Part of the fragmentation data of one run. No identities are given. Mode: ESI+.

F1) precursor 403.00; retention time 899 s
<mass>403.0000</mass>
<height>1000</height>

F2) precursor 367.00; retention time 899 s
<mass>367.0000</mass>
<height>1000</height>

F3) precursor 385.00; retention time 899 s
<mass>385.0000</mass>
<height>1000</height>

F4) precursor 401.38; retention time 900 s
<mass>383.3300 401.3800</mass>
<height>38 1000</height>

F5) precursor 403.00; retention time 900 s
<mass>403.0000</mass>
<height>1000</height>

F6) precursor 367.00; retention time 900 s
<mass>367.0000</mass>
<height>1000</height>

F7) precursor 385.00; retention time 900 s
<mass>385.0000</mass>
<height>1000</height>

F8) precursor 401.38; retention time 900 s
<mass>383.3300 401.3800</mass>
<height>41 1000</height>

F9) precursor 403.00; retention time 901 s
<mass>403.0000</mass>
<height>1000</height>

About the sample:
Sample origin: Mus musculus
Acquired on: Thermo TSQ Quantiva
Genotype: wild type (TCF7L2 LoxP/LoxP control)
Material: Liver
Treatment: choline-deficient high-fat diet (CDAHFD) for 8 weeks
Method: C4 analysis, targeted LC-MS
Data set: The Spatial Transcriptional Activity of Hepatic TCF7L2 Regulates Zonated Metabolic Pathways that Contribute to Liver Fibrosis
